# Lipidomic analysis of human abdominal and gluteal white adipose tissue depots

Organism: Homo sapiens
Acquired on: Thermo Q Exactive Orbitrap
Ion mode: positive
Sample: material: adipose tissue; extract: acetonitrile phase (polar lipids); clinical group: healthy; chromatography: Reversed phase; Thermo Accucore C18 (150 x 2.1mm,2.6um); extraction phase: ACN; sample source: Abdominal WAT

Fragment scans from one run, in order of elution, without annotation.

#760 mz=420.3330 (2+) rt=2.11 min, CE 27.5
135.1172  100; 195.1232  99; 216.1233  89; 202.1078  74; 312.7155  64
123.1174  61; 313.2168  51; 191.1798  50; 95.0862  39; 89.0604  37
294.8792  27; 133.0863  26; 341.2440  25; 121.1018  24; 140.1438  24
153.1278  23; 84.0816  21; 81.0705  20; 171.1382  20; 151.0968  19
212.1648  18; 66.3638  18

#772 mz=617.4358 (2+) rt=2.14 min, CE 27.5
89.0604  100; 133.0862  96; 177.1125  31; 87.0448  23; 149.1176  17
117.0915  11; 221.1389  9; 124.0810  7; 131.0706  7; 102.0682  7
96.9648  5; 155.0994  5; 105.0705  5; 121.1227  4; 97.1018  4

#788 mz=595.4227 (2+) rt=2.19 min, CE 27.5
89.0604  100; 133.0862  86; 177.1125  28; 87.0447  18; 149.1175  14
85.1019  13; 117.0914  9; 131.0705  7; 221.1390  6; 107.0708  5
102.0680  5; 124.0808  4

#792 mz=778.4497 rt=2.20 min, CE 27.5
237.1126  100; 293.1752  34; 209.1176  14; 451.2448  9; 159.0768  9
265.1801  5; 141.0661  4

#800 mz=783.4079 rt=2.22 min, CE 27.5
783.4050  100; 473.2275  6; 727.3425  6; 87.0453  4; 96.9649  2
87.0423  2; 402.1895  2; 96.9620  2; 489.2216  1; 333.1675  1
726.3391  1; 508.5579  1; 739.4131  1; 297.7368  1; 293.0518  1
444.0254  1; 189.8237  1; 73.0703  1; 134.9656  1; 58.9734  1

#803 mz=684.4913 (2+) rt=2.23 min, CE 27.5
135.1171  100; 133.0862  66; 177.1124  25; 191.1798  23; 121.1015  20
107.0860  15; 239.1493  14; 283.1755  13; 149.1329  10; 327.2018  8
109.1016  8; 95.0861  8; 195.1234  8; 96.9651  6; 411.3470  5
371.2286  5; 149.1176  4; 551.5035  4

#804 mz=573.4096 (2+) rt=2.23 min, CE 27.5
89.0604  100; 133.0863  93; 177.1125  34; 87.0447  20; 149.1176  16
85.1019  14; 117.0915  11; 221.1390  10; 124.0811  6; 107.0708  6
102.0682  5; 199.1257  5; 131.0707  5; 80.0551  4

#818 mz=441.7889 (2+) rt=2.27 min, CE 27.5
216.1234  100; 102.0919  85; 334.7281  78; 123.1172  62; 284.6836  39
441.7885  36; 202.1077  36; 335.2300  24; 585.3755  24; 234.1780  22
284.1859  21; 485.2866  20; 133.0862  19; 89.0604  19; 81.0706  18
184.1337  17; 184.1699  16; 220.9347  14; 291.1940  13; 357.1479  13
391.7439  12; 285.1845  12

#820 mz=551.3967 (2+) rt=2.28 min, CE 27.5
89.0604  100; 133.0863  80; 177.1125  29; 85.1019  19; 87.0447  18
149.1176  16; 117.0915  9; 102.0680  7; 131.0708  6; 124.0812  6
107.0707  6; 155.0993  5; 80.0551  5; 221.1388  5; 97.1017  5
96.9630  4

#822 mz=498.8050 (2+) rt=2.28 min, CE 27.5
216.1234  100; 123.1172  43; 164.9209  41; 391.7440  38; 284.6835  32
202.1077  27; 133.0862  16; 294.8790  15; 291.1936  14; 485.2864  13
392.2453  13; 284.1862  13; 184.1335  13; 699.4053  13; 159.0654  12
285.1833  11; 265.1228  11; 498.8048  10; 81.0706  10; 89.0604  10
84.0815  9; 362.8670  8

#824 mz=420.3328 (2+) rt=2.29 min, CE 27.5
195.1230  100; 135.1171  93; 123.1173  72; 216.1234  69; 202.1077  62
133.0862  41; 312.7149  40; 313.2167  39; 191.1797  31; 89.0603  29
66.3656  27; 140.1438  26; 95.0862  26; 153.1277  24; 171.1257  24
151.0966  21; 81.0706  20; 83.0862  19; 84.0814  19; 109.1016  19
541.3486  18; 121.1015  17

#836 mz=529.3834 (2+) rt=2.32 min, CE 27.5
89.0604  100; 133.0862  80; 177.1125  30; 87.0447  19; 85.1019  18
149.1175  17; 117.0913  10; 221.1388  8; 124.0811  6; 102.0681  6
107.0708  6; 80.0552  5; 199.1259  5; 131.0705  5; 96.9636  5
121.1227  4; 99.1174  4; 146.0939  4

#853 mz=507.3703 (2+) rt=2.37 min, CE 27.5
89.0604  100; 133.0863  76; 177.1125  32; 71.0864  20; 85.1019  18
149.1175  16; 87.0448  16; 371.1631  11; 107.0707  8; 117.0914  8
164.9209  7; 73.0656  7; 102.0681  7; 221.1388  7; 124.0811  7
80.0551  6; 73.0292  5; 121.1226  4

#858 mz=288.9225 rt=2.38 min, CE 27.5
90.9773  100; 220.9349  11

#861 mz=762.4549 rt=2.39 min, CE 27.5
259.1698  100; 237.1125  21; 159.0767  18; 219.1019  11; 293.1752  6
393.1655  6; 203.1073  5; 435.2492  4

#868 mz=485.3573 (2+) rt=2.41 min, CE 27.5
89.0604  100; 133.0863  77; 177.1125  32; 71.0863  24; 149.1175  18
85.1019  18; 164.9208  16; 87.0448  12; 117.0914  8; 124.0811  8
96.9629  7; 73.0656  7; 121.0653  6; 365.1060  6; 102.0681  6
221.1385  5; 107.0708  5; 80.0552  5; 485.3585  5; 121.1227  4
73.0292  4; 165.0914  4

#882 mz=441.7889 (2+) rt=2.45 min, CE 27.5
216.1234  100; 334.7281  93; 102.0919  93; 123.1173  67; 284.6839  44
441.7886  41; 202.1078  41; 335.2300  32; 585.3755  30; 234.1780  27
284.1860  26; 485.2870  22; 184.1700  22; 391.7439  20; 81.0706  19
184.1336  19; 285.1836  18; 220.9349  16; 357.1474  16; 90.9772  12
291.1941  12; 84.0814  11

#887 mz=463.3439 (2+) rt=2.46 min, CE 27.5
89.0604  100; 133.0862  75; 177.1124  31; 71.0863  21; 65.6575  20
149.1176  16; 85.1019  16; 87.0447  12; 164.9207  11; 343.1325  9
155.0996  8; 102.0681  7; 124.0811  7; 107.0709  7; 356.7413  7
216.1238  7; 102.0920  7; 221.1387  6; 96.9622  5; 283.1759  5
199.1258  5; 123.1172  5

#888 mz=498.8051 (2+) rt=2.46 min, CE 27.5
216.1234  100; 123.1172  41; 164.9208  40; 284.6837  35; 202.1077  26
391.7443  25; 89.0604  17; 294.8790  14; 133.0863  13; 159.0655  13
285.1841  12; 485.2865  12; 284.1864  11; 81.0707  11; 291.1935  10
392.2462  10; 699.4060  10; 226.9520  9; 184.1336  9; 298.2012  8
158.9645  7; 217.1270  6

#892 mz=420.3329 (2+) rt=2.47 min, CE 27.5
135.1171  100; 195.1230  97; 216.1235  62; 312.7149  50; 123.1172  45
202.1078  43; 191.1798  38; 313.2167  34; 89.0604  31; 133.0863  30
66.2457  30; 95.0862  28; 140.1435  24; 84.0815  21; 212.1650  20
151.0968  19; 153.1276  18; 81.0706  18; 121.1017  18; 341.2436  17
164.9210  16; 294.8792  16

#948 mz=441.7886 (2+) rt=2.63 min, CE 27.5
216.1234  100; 334.7279  92; 102.0918  83; 123.1172  73; 284.6835  45
202.1078  44; 441.7890  39; 335.2296  28; 65.5812  28; 585.3752  26
234.1778  25; 357.1476  23; 81.0706  22; 284.1862  21; 485.2868  20
391.7439  18; 220.9350  18; 184.1334  18; 184.1699  17; 89.0604  17
133.0862  16; 84.0815  15

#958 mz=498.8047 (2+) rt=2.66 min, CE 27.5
216.1235  100; 164.9209  60; 123.1172  42; 391.7440  40; 202.1077  31
284.6838  29; 294.8788  19; 485.2868  17; 699.4084  15; 291.1938  14
226.9516  13; 159.0656  13; 285.1825  13; 284.1861  11; 158.9643  10
392.2461  10; 81.0706  10; 89.0603  8; 362.8670  8; 217.1268  8
700.4130  8; 298.2025  8

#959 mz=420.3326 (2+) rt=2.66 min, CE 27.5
195.1233  100; 135.1172  96; 312.7151  68; 216.1235  62; 123.1172  49
313.2164  40; 202.1078  39; 66.0858  38; 191.1799  33; 89.0604  31
133.0862  31; 95.0861  28; 140.1439  21; 121.1014  20; 153.1274  20
83.0861  20; 107.0861  19; 294.8786  19; 164.9208  18; 171.1257  18
96.9641  17; 151.0967  17

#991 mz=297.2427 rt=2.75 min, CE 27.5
297.2408  100; 95.0861  49; 279.2321  42; 81.0706  41; 109.1017  40
57.0708  34; 96.9648  32; 83.0863  31; 71.0863  29; 135.1174  26
121.1015  25; 107.0861  23; 123.1172  21; 93.0705  16; 67.0550  16
149.1329  14; 166.9168  13; 69.0708  11; 71.0499  11; 141.1277  10
261.2213  10; 85.0654  10

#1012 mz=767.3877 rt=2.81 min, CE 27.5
767.3895  100; 749.3984  6; 734.3912  5; 711.3428  2; 96.9623  2
473.2069  2; 96.9655  1; 559.2634  1; 457.2373  1; 571.2632  1
541.4645  1; 695.3334  1; 682.3477  1; 129.0159  1; 442.7962  1
450.3839  1; 384.9038  1; 553.7234  1; 478.0849  1; 280.0039  1
95.0866  1; 97.1154  1

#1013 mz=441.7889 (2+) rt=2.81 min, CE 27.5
334.7280  100; 216.1235  96; 102.0919  83; 123.1172  66; 441.7885  50
284.6837  47; 202.1077  43; 585.3756  27; 357.1471  23; 335.2298  23
234.1780  21; 485.2861  20; 284.1864  20; 220.9350  20; 391.7441  19
184.1697  16; 184.1336  16; 66.3167  15; 81.0707  14; 288.9225  14
285.1841  13; 291.1939  13

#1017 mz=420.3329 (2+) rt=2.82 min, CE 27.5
195.1231  100; 135.1172  78; 123.1172  48; 312.7150  43; 216.1237  42
202.1077  40; 191.1797  37; 89.0603  29; 95.0861  28; 133.0863  26
171.1382  26; 66.1858  21; 121.1017  20; 153.1278  18; 294.8795  18
313.2173  17; 90.9773  16; 140.1439  16; 151.0970  15; 164.9209  14
109.1017  14; 83.0863  14

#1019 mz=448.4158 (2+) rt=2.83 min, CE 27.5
219.1748  100; 230.2483  40; 89.0604  13; 133.0863  10; 65.6574  8
177.1125  5

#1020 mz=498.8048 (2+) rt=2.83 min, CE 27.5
216.1235  100; 164.9209  66; 123.1173  45; 284.6839  31; 391.7440  31
202.1078  29; 294.8793  20; 291.1935  17; 226.9519  17; 699.4064  15
392.2458  15; 485.2861  14; 284.1865  14; 96.9637  13; 498.8054  13
159.0654  12; 158.9642  12; 184.1339  11; 285.1846  11; 362.8676  10
81.0706  9; 133.0864  9

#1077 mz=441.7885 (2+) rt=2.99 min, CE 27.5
216.1235  100; 334.7281  87; 102.0919  73; 123.1172  63; 441.7888  52
284.6837  37; 202.1078  31; 357.1477  26; 585.3766  25; 81.0706  25
284.1858  25; 234.1782  23; 335.2302  23; 485.2863  21; 220.9350  20
391.7442  19; 184.1702  15; 65.7161  14; 184.1336  14; 90.9772  13
288.9226  11; 285.1829  11

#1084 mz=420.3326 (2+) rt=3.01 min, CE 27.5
195.1232  100; 135.1172  95; 216.1234  49; 191.1799  43; 89.0603  40
123.1173  37; 66.4153  32; 202.1075  28; 312.7155  27; 313.2167  26
133.0864  26; 95.0861  25; 294.8788  24; 151.0969  24; 164.9209  23
121.1016  23; 153.1277  22; 83.0862  19; 81.0706  19; 109.1016  19
80.9486  19; 90.9773  18

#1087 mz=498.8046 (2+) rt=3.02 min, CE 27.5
216.1235  100; 164.9209  63; 123.1173  39; 391.7440  34; 284.6839  34
202.1078  28; 294.8791  26; 226.9516  17; 485.2864  14; 699.4088  13
158.9644  13; 362.8669  12; 159.0653  11; 284.1866  11; 298.2018  11
184.0739  10; 96.9647  10; 90.9772  9; 250.1548  9; 291.1938  8
81.0705  8; 184.1337  8

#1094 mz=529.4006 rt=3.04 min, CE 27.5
184.0738  100; 86.0971  5

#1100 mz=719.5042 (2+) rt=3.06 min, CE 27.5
133.0863  100; 177.1127  40; 117.0915  17; 362.8658  10; 371.1638  10
131.0705  9; 124.0811  8; 199.1256  8; 175.0971  6; 164.9208  5
102.0682  5; 385.1795  5; 357.1483  5; 221.1389  5; 111.1173  4
1000.0378  4; 755.1309  4; 184.0736  4

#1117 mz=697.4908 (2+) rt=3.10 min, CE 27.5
133.0863  100; 177.1126  46; 117.0916  22; 96.9634  10; 124.0810  10
221.1390  9; 131.0707  9; 357.1479  8; 97.1017  7; 149.1176  7
134.0894  7; 175.0968  7; 161.1175  5; 385.1788  5; 283.1755  5
288.9223  4; 199.1257  4; 1138.1741  4; 559.6869  4

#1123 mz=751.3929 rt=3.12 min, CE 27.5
751.4009  100; 695.3517  23; 96.9644  22; 677.3430  8; 563.7688  5
670.6003  4; 352.6802  4; 421.2781  4; 407.8149  4; 692.1393  4
290.1887  4; 284.1634  4; 470.3735  4; 70.0126  4; 371.2498  4
91.9116  4; 54.9041  3

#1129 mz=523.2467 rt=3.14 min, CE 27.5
184.0738  100; 523.2469  42; 185.0772  22; 86.0971  4

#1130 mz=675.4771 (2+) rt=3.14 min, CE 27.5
133.0862  100; 177.1125  41; 149.1177  19; 117.0914  16; 221.1386  12
96.9656  10; 96.9621  9; 161.1177  7; 131.0707  7; 199.1258  6
155.0991  6; 102.0682  6; 124.0813  5; 97.1019  5; 184.0739  5

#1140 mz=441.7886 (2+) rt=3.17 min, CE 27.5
216.1234  100; 334.7281  98; 102.0919  98; 123.1172  77; 284.6837  47
202.1078  42; 441.7887  36; 357.1474  34; 585.3756  31; 220.9348  28
234.1780  28; 485.2860  24; 284.1866  24; 184.1337  23; 81.0706  22
335.2299  19; 65.7166  19; 291.1934  17; 184.1701  17; 90.9773  16
159.0654  16; 96.9641  16

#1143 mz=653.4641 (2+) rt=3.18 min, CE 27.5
133.0863  100; 177.1125  35; 149.1174  19; 117.0915  13; 184.0739  10
102.0681  9; 131.0707  7; 221.1388  7; 124.0812  5; 155.0994  5
96.9626  4; 309.1918  4; 164.9207  4; 161.1174  4; 107.0709  4
468.8424  4

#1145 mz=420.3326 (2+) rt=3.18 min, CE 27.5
195.1232  100; 135.1172  91; 123.1173  43; 216.1236  42; 191.1799  41
312.7151  38; 65.6597  36; 313.2166  36; 202.1077  30; 89.0603  29
164.9211  23; 294.8785  23; 171.1381  23; 151.0968  23; 65.6577  22
96.9649  20; 171.1257  19; 133.0862  18; 121.1018  18; 109.1017  18
153.1278  18; 95.0861  16

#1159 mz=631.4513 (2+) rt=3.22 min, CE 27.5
89.0604  100; 133.0863  98; 177.1125  35; 87.0448  21; 149.1175  19
117.0915  13; 124.0809  10; 96.9642  10; 131.0707  8; 221.1390  8
121.1227  6; 102.0681  6; 97.1017  5; 155.0996  5; 283.1763  5
146.0940  5

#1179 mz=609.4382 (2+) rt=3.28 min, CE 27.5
89.0604  100; 133.0862  97; 177.1125  39; 87.0447  23; 85.1018  19
149.1174  18; 492.3102  15; 117.0916  13; 96.9647  11; 221.1391  10
131.0708  9; 104.1076  7; 102.0681  6; 199.1256  6; 111.1174  5
124.0810  5; 175.0970  5; 97.1017  5; 551.3821  4; 90.0637  4
343.1321  4

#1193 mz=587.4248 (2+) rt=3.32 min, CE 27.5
89.0604  100; 133.0862  84; 177.1126  25; 87.0447  24; 85.1019  20
96.9650  18; 149.1177  15; 117.0916  14; 107.0709  9; 131.0707  9
124.0811  9; 221.1390  8; 97.1019  8; 199.1256  6; 131.1072  5
159.1019  5; 121.1229  5; 283.1762  4; 314.2771  4; 385.6868  4

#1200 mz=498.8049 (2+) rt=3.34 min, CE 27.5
216.1235  100; 164.9208  87; 284.6837  42; 123.1173  40; 391.7441  35
294.8792  33; 202.1080  31; 184.0738  24; 226.9518  24; 158.9644  19
104.1075  18; 485.2876  18; 291.1945  15; 81.0706  15; 362.8667  13
184.1332  13; 699.4099  13; 284.1860  12; 84.0815  11; 90.9774  11
392.2460  10; 89.0604  10

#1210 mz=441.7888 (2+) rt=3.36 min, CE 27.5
334.7281  100; 216.1234  97; 102.0919  93; 123.1172  76; 284.6838  52
357.1474  44; 202.1077  38; 441.7893  35; 234.1779  30; 220.9350  29
585.3755  28; 81.0706  27; 66.1866  25; 90.9773  24; 485.2874  22
284.1858  20; 335.2292  19; 391.7435  18; 184.1335  15; 699.4077  15
184.1698  14; 285.1832  13

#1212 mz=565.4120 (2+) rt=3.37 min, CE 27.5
89.0604  100; 133.0863  81; 177.1125  37; 85.1019  23; 87.0447  21
149.1176  18; 371.1632  10; 155.0993  9; 131.0707  9; 117.0914  8
102.0680  8; 283.1758  8; 80.0551  8; 124.0810  7; 107.0709  7
83.0861  6; 97.1018  6; 96.9623  6; 221.1391  5; 96.9654  5

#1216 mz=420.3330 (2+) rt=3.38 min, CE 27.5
195.1231  100; 135.1171  86; 191.1798  42; 123.1173  33; 216.1236  32
171.1382  29; 313.2168  26; 202.1078  25; 121.1017  24; 89.0603  23
95.0863  23; 153.1275  23; 133.0864  21; 294.8791  21; 66.3639  21
164.9208  20; 107.0860  16; 151.0970  16; 80.9486  15; 83.0862  15
109.1017  14; 90.9772  14

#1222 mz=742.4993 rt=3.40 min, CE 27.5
307.1294  100; 473.1930  42; 159.0767  35; 325.1398  13; 455.1821  12
363.1919  7; 141.0661  5

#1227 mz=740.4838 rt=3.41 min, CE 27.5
259.1697  100

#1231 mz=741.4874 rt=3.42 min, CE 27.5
259.1698  100; 260.1732  61; 323.1599  55; 441.2369  42; 463.2188  31
481.2294  10; 685.3443  8; 392.1810  5; 366.2023  4

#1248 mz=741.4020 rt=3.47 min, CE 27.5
741.4073  100; 323.1599  37; 441.2369  31; 463.2188  21; 259.1698  13
260.1731  9; 481.2294  6; 685.3442  5; 366.2018  3; 392.1811  2
370.1998  2; 407.1561  2

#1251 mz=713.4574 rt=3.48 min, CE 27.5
259.1698  100; 260.1731  67; 307.1293  4

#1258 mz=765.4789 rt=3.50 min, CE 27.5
69.0456  100

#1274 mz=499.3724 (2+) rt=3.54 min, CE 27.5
164.9209  100; 216.1235  97; 89.0604  78; 133.0863  60; 123.1173  47
226.9523  35; 202.1076  33; 294.8795  26; 177.1128  23; 285.1847  22
391.7438  22; 90.9773  21; 158.9642  21; 71.0864  19; 85.1019  19
392.2457  19; 159.0657  17; 485.2867  15; 284.6837  15; 96.9620  14
149.1175  12; 96.9656  12

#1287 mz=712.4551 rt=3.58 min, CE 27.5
259.1699  100

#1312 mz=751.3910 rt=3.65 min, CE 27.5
751.3946  100; 677.3428  56; 718.4174  45; 96.9645  17; 695.3317  16
457.2315  14; 649.3448  9; 500.2508  9; 448.0403  7; 219.2546  6
121.9889  6; 57.9696  6; 73.9103  6; 554.7671  6; 304.3622  6
407.0184  5; 127.9327  5; 165.9968  5; 86.9225  5

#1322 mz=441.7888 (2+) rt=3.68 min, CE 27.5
216.1234  100; 102.0919  98; 334.7283  88; 123.1173  68; 357.1473  51
202.1078  44; 284.6838  43; 441.7891  35; 585.3772  32; 234.1781  31
220.9348  29; 485.2860  25; 335.2294  23; 81.0706  22; 284.1856  20
288.9226  20; 184.1333  19; 285.1845  19; 96.9624  18; 391.7440  17
90.9773  16; 699.4053  15

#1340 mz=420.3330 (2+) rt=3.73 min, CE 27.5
135.1172  100; 195.1232  97; 171.1383  62; 216.1236  43; 191.1801  41
312.7148  38; 123.1173  36; 66.2221  36; 164.9210  35; 89.0604  34
133.0862  32; 95.0861  31; 202.1082  30; 90.9773  26; 294.8792  22
80.9485  20; 83.0863  20; 96.9635  20; 109.1015  19; 313.2166  18
140.1436  18; 249.8985  18

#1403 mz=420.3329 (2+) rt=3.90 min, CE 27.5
195.1232  100; 135.1172  85; 191.1798  53; 65.7707  44; 171.1385  38
123.1173  32; 216.1237  32; 133.0863  32; 89.0604  29; 164.9208  28
95.0861  27; 80.9487  27; 312.7160  26; 90.9773  23; 153.1279  22
294.8789  21; 109.1016  20; 313.2167  19; 202.1080  19; 121.1015  19
216.9235  18; 151.0968  18

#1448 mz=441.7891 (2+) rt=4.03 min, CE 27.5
216.1235  100; 334.7283  92; 102.0919  90; 123.1173  67; 441.7888  53
357.1478  49; 284.6837  47; 202.1078  46; 220.9350  32; 234.1779  32
284.1863  28; 90.9772  25; 585.3765  25; 66.3608  25; 288.9226  25
335.2297  23; 485.2874  23; 184.1701  21; 81.0706  19; 341.3258  19
184.1337  17; 391.7441  16

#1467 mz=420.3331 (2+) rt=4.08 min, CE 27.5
195.1232  100; 135.1172  90; 216.1236  55; 65.6116  48; 191.1799  47
171.1386  34; 123.1172  30; 164.9210  29; 95.0862  28; 312.7152  28
90.9773  27; 133.0863  25; 202.1078  25; 151.0968  25; 65.6097  24
294.8787  24; 89.0604  24; 107.0861  21; 96.9622  20; 153.1277  19
216.9230  19; 83.0862  18

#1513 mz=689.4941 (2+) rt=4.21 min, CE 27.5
133.0862  100; 177.1125  40; 237.1123  17; 117.0915  14; 149.1175  11
96.9654  11; 221.1386  9; 102.0682  8; 97.1017  8; 96.9620  8
124.0809  7; 159.0766  6; 131.0707  6; 228.9400  5; 111.1172  5
113.0602  5; 146.0942  5; 283.1754  4; 175.0964  4; 121.1227  4
161.1176  4
